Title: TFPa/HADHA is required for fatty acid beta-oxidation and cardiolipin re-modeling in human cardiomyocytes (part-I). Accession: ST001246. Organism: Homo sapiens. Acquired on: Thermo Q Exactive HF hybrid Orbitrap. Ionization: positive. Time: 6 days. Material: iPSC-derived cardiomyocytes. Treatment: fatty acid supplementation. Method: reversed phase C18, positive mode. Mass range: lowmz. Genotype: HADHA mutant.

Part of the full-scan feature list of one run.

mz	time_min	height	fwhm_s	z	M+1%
142.9385	4.90	1.0e5	2	-	-
210.3160	4.91	1.0e5	10	-	-
812.5424	4.91	4.9e4	7	-	-
196.1607	4.92	1.7e5	5	-	-
748.5270	4.92	9.7e4	5	1	40
199.1826	4.92	8.3e4	10	-	-
831.5701	4.92	7.7e4	3	-	-
838.5098	4.92	1.7e5	5	1	62
214.0335	4.92	1.6e5	9	-	-
896.4673	4.92	9.2e4	4	-	-
838.5573	4.92	7.7e4	5	-	-
189.6438	4.92	5.4e4	3	-	-
210.3127	4.93	1.6e5	15	-	-
848.5383	4.93	9.1e4	2	-	-
189.6391	4.93	5.3e4	3	-	-
217.9698	4.94	1.5e5	13	-	-
214.0671	4.94	1.1e5	6	-	-
834.6011	4.94	1.0e5	5	-	-
277.9104	4.94	1.0e5	3	-	-
137.0710	4.94	4.9e4	17	-	-
339.2361	4.94	4.8e4	5	-	-
280.8903	4.94	4.6e4	5	-	-
194.1596	4.94	4.6e4	4	-	-
196.1793	4.95	1.7e5	7	-	-
232.1137	4.95	5.6e4	12	-	-
448.3502	4.95	4.9e4	11	-	-
227.2064	4.96	1.1e5	4	-	-
157.1165	4.96	1.0e5	4	-	-
159.0266	4.96	5.9e4	14	-	-
150.0232	4.96	5.1e4	7	-	-
130.1534	4.96	1.5e5	8	-	-
131.1561	4.96	1.1e5	3	-	-
190.8479	4.96	5.7e4	3	-	-
196.1591	4.97	1.9e5	38	-	-
214.1119	4.97	1.2e5	6	-	-
192.8452	4.97	8.2e4	5	-	-
220.0511	4.97	6.8e4	6	-	-
740.5222	4.99	2.0e5	3	1	39
190.0500	4.99	1.1e5	3	-	-
136.0618	4.99	8.9e4	4	-	-
217.9673	4.99	1.4e5	7	-	-
192.0735	4.99	4.7e4	10	-	-
142.9963	5.00	1.7e5	3	-	-
692.4210	5.00	9.4e4	14	-	-
223.8837	5.00	8.1e4	17	-	-
151.0965	5.00	4.9e4	21	-	-
130.0499	5.00	4.8e4	30	-	-
864.5239	5.01	5.1e4	3	-	-
254.8238	5.02	1.3e5	9	-	-
366.2501	5.02	5.0e4	7	-	-
196.1794	5.02	1.6e5	13	-	-
153.1386	5.02	1.5e5	24	-	-
352.8974	5.02	9.9e4	4	-	-
151.0303	5.02	5.2e4	7	-	-
217.9697	5.04	1.1e5	3	-	-
258.8180	5.04	9.8e4	5	-	-
196.1554	5.04	8.3e4	6	-	-
353.2661	5.04	7.8e4	16	-	-
239.2247	5.05	1.2e5	10	-	-
146.1539	5.05	8.4e4	3	-	-
788.5186	5.05	1.7e5	3	1	57
339.2359	5.05	7.8e4	6	-	-
810.5007	5.06	1.5e5	4	-	-
441.2970	5.06	7.6e4	15	-	-
189.0733	5.07	1.2e5	3	-	-
284.2778	5.07	4.8e4	3	-	-
746.5691	5.08	1.2e5	2	-	-
190.0499	5.08	1.2e5	4	-	-
130.1533	5.09	1.8e5	9	-	-
806.5662	5.09	1.4e5	4	-	-
213.1910	5.09	1.4e5	4	-	-
716.5220	5.09	8.8e4	4	-	-
172.1332	5.09	6.7e4	21	-	-
149.0164	5.09	1.6e5	7	-	-
580.2962	5.09	1.2e5	3	-	-
228.1961	5.09	1.2e5	3	-	-
368.2702	5.09	1.0e5	5	-	-
410.8560	5.09	4.8e4	11	-	-
167.0126	5.09	4.8e4	10	-	-
213.2303	5.10	1.8e5	3	-	-
214.9539	5.10	1.6e5	4	-	-
159.0266	5.10	7.0e4	18	-	-
268.8643	5.11	8.2e4	11	-	-
445.3678	5.12	9.4e4	4	-	-
217.9671	5.12	1.3e5	4	-	-
210.3149	5.12	1.2e5	3	-	-
274.8813	5.12	8.7e4	12	-	-
316.7760	5.12	8.1e4	3	-	-
136.0871	5.12	4.6e4	17	-	-
452.3621	5.13	1.6e5	3	-	-
178.0950	5.13	1.2e5	10	-	-
258.1497	5.13	1.1e5	11	-	-
342.8687	5.13	9.4e4	6	-	-
192.0735	5.13	8.4e4	4	-	-
488.4334	5.13	8.3e4	4	-	-
258.1153	5.13	8.3e4	10	-	-
150.0231	5.13	4.8e4	6	-	-
691.4182	5.14	2.1e5	22	-	-
814.5616	5.14	1.2e5	2	-	-
815.5641	5.14	1.0e5	2	-	-
198.1955	5.14	1.0e5	4	-	-
185.1149	5.14	9.6e4	4	-	-
139.0478	5.14	8.9e4	7	-	-
336.8516	5.14	8.4e4	10	-	-
362.9263	5.14	7.8e4	9	-	-
391.2977	5.14	7.5e4	3	-	-
279.1770	5.15	2.0e5	23	-	-
742.5370	5.15	1.5e5	3	1	56
214.0703	5.15	1.9e5	4	-	-
214.1446	5.15	1.1e5	10	-	-
128.9535	5.15	4.7e4	10	-	-
310.2011	5.15	4.7e4	7	-	-
811.6044	5.16	1.6e5	4	-	-
314.7792	5.16	1.1e5	5	-	-
142.9386	5.16	8.0e4	6	-	-
172.1525	5.16	8.0e4	8	-	-
222.8791	5.17	7.4e4	20	-	-
213.2324	5.18	1.5e5	2	-	-
222.8888	5.18	5.2e4	5	-	-
214.9517	5.18	1.4e5	2	-	-
252.0455	5.18	1.3e5	5	-	-
198.8622	5.18	1.2e5	9	-	-
165.1135	5.18	1.2e5	5	-	-
742.5737	5.18	9.9e4	4	-	-
196.8651	5.19	1.5e5	9	-	-
130.1531	5.19	1.4e5	2	-	-
362.0173	5.19	8.1e4	7	-	-
237.0763	5.20	1.2e5	4	-	-
239.1488	5.20	1.1e5	3	-	-
243.9415	5.20	5.4e4	5	-	-
356.9093	5.20	4.7e4	12	-	-
214.1087	5.21	2.0e5	3	-	-
196.1799	5.21	2.0e5	20	-	-
149.0300	5.21	1.4e5	9	-	-
283.8399	5.21	8.3e4	9	-	-
629.5502	5.22	2.0e5	3	1	38
911.5600	5.22	1.9e5	3	1	50
153.1386	5.22	1.4e5	9	-	-
906.6049	5.22	1.2e5	4	1	86
197.1677	5.22	1.1e5	13	-	-
480.3957	5.22	1.0e5	3	-	-
178.1227	5.22	1.0e5	6	-	-
146.1539	5.22	8.2e4	8	-	-
210.3123	5.22	1.4e5	5	-	-
140.9035	5.22	1.0e5	3	-	-
220.0509	5.22	8.7e4	6	-	-
279.0938	5.22	8.7e4	2	-	-
136.1121	5.22	8.0e4	17	-	-
324.2280	5.22	6.3e4	13	-	-
372.7381	5.22	4.8e4	6	-	-
933.5434	5.23	1.3e5	3	-	-
282.1676	5.24	7.7e4	11	-	-
315.2104	5.24	6.6e4	8	-	-
142.0039	5.25	1.6e5	5	-	-
125.9863	5.25	1.0e5	2	-	-
232.1138	5.25	5.5e4	15	-	-
540.5350	5.25	2.0e5	8	1	21
149.0163	5.25	1.5e5	11	-	-
366.2835	5.25	4.9e4	4	-	-
522.5972	5.26	1.9e5	5	1	46
196.1590	5.26	1.7e5	5	-	-
806.5659	5.27	1.3e5	2	-	-
301.1945	5.27	1.2e5	5	-	-
199.1827	5.27	7.5e4	24	-	-
216.0788	5.27	5.2e4	2	-	-
154.0443	5.28	1.1e5	4	-	-
179.0638	5.28	8.3e4	4	-	-
145.1780	5.28	5.0e4	22	-	-
826.4483	5.28	9.9e4	4	-	-
140.9961	5.28	4.9e4	7	-	-
259.1473	5.30	2.4e5	13	-	-
142.0039	5.30	2.1e5	6	-	-
213.2315	5.30	1.8e5	5	-	-
214.9528	5.30	1.6e5	5	-	-
137.0710	5.30	5.2e4	8	-	-
814.5099	5.31	1.6e5	3	-	-
744.5901	5.31	1.3e5	1	-	-
210.0842	5.31	1.2e5	3	-	-
824.5382	5.31	1.2e5	3	-	-
541.5378	5.31	9.8e4	2	-	-
840.5743	5.31	9.6e4	2	-	-
339.2366	5.31	8.7e4	5	-	-
853.4685	5.31	5.4e4	3	-	-
520.4359	5.31	1.3e5	3	-	-
158.0963	5.31	1.1e5	5	-	-
146.0634	5.32	1.5e5	4	-	-
205.0806	5.32	6.7e4	3	-	-
214.1223	5.32	6.6e4	5	-	-
836.6169	5.32	5.1e4	3	-	-
580.2965	5.32	4.8e4	5	-	-
852.4654	5.33	1.5e5	4	-	-
138.1278	5.33	1.1e5	4	-	-
192.0735	5.33	5.2e4	4	-	-
441.2968	5.33	5.1e4	4	-	-
183.6396	5.33	4.7e4	2	-	-
811.6039	5.34	1.9e5	5	-	-
210.3132	5.34	1.4e5	7	-	-
217.9693	5.34	1.4e5	17	-	-
258.1498	5.34	8.6e4	5	-	-
279.0939	5.34	4.7e4	5	-	-
